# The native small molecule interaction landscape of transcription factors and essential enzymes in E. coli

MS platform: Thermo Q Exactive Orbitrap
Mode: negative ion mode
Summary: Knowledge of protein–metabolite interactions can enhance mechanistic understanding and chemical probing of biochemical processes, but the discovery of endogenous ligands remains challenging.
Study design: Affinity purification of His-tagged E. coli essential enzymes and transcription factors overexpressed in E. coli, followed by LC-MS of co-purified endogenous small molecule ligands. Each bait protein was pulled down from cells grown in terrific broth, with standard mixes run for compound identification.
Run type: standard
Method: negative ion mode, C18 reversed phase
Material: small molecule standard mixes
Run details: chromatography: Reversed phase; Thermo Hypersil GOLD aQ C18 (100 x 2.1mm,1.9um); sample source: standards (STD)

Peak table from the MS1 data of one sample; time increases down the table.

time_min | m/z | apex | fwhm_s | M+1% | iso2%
9.36 | 490.896 | 8.6e4 | 13 | - | -
9.36 | 867.553 | 8.2e4 | 6 | - | -
9.36 | 490.932 | 7.2e4 | 10 | - | -
9.39 | 850.796 | 9.8e4 | 13 | - | -
9.39 | 646.856 | 8.8e4 | 25 | - | -
9.39 | 375.923 | 8.7e4 | 26 | - | -
9.39 | 913.616 | 7.4e4 | 9 | - | -
9.40 | 489.270 | 8.5e4 | 30 | - | -
9.40 | 245.964 | 8.2e4 | 11 | - | -
9.42 | 227.128 | 7.8e4 | 7 | - | -
9.42 | 879.623 | 7.8e4 | 28 | - | -
9.43 | 694.841 | 1.0e5 | 20 | - | -
9.43 | 451.452 | 7.1e4 | 11 | - | -
9.45 | 259.118 | 1.0e5 | 29 | - | -
9.45 | 619.839 | 8.5e4 | 10 | - | -
9.45 | 308.926 | 7.0e4 | 7 | - | -
9.45 | 557.870 | 6.7e4 | 12 | - | -
9.47 | 292.948 | 8.7e4 | 14 | - | -
9.47 | 788.828 | 7.8e4 | 13 | - | -
9.48 | 240.919 | 8.9e4 | 11 | - | -
9.48 | 391.937 | 8.6e4 | 20 | - | -
9.48 | 832.819 | 8.0e4 | 30 | - | -
9.48 | 436.899 | 8.0e4 | 15 | - | -
9.48 | 551.904 | 7.6e4 | 12 | - | -
9.50 | 590.826 | 9.2e4 | 12 | - | -
9.51 | 397.107 | 8.1e4 | 33 | - | -
9.51 | 162.979 | 7.5e4 | 8 | - | -
9.53 | 350.027 | 8.8e4 | 13 | - | -
9.53 | 702.541 | 8.0e4 | 18 | - | -
9.53 | 375.202 | 7.9e4 | 14 | - | -
9.55 | 245.964 | 7.5e4 | 6 | - | -
9.56 | 640.889 | 9.3e4 | 28 | - | -
9.56 | 866.610 | 8.3e4 | 34 | - | -
9.59 | 866.776 | 7.7e4 | 27 | - | -
9.59 | 843.590 | 7.3e4 | 11 | - | -
9.59 | 376.956 | 6.9e4 | 9 | - | -
9.61 | 465.430 | 7.1e4 | 15 | - | -
9.62 | 790.634 | 9.3e4 | 7 | - | -
9.62 | 522.851 | 8.0e4 | 8 | - | -
9.62 | 271.103 | 7.7e4 | 10 | - | -
9.62 | 231.017 | 6.9e4 | 7 | - | -
9.64 | 590.827 | 8.4e4 | 22 | - | -
9.64 | 720.835 | 8.2e4 | 7 | - | -
9.64 | 913.617 | 7.7e4 | 15 | - | -
9.64 | 732.587 | 7.1e4 | 7 | - | -
9.64 | 686.877 | 7.1e4 | 5 | - | -
9.66 | 867.552 | 8.0e4 | 13 | - | -
9.66 | 635.869 | 7.2e4 | 8 | - | -
9.66 | 842.575 | 7.1e4 | 9 | - | -
9.69 | 360.943 | 9.2e4 | 12 | - | -
9.69 | 619.840 | 8.4e4 | 15 | - | -
9.70 | 736.815 | 7.8e4 | 7 | - | -
9.70 | 567.846 | 6.7e4 | 10 | - | -
9.72 | 199.097 | 9.1e4 | 140 | - | -
9.72 | 459.924 | 7.1e4 | 6 | - | -
9.73 | 490.896 | 7.5e4 | 12 | - | -
9.73 | 850.797 | 6.9e4 | 8 | - | -
9.75 | 229.025 | 8.5e4 | 9 | - | -
9.77 | 375.202 | 8.4e4 | 9 | - | -
9.78 | 343.000 | 7.6e4 | 16 | - | -
9.78 | 352.969 | 7.1e4 | 9 | - | -
9.81 | 635.818 | 7.8e4 | 10 | - | -
9.81 | 729.606 | 7.6e4 | 9 | - | -
9.84 | 375.923 | 9.3e4 | 10 | - | -
9.86 | 490.874 | 7.5e4 | 21 | - | -
9.88 | 568.843 | 7.9e4 | 8 | - | -
9.88 | 687.577 | 7.7e4 | 8 | - | -
9.88 | 448.887 | 6.5e4 | 7 | - | -
9.92 | 574.845 | 8.1e4 | 10 | - | -
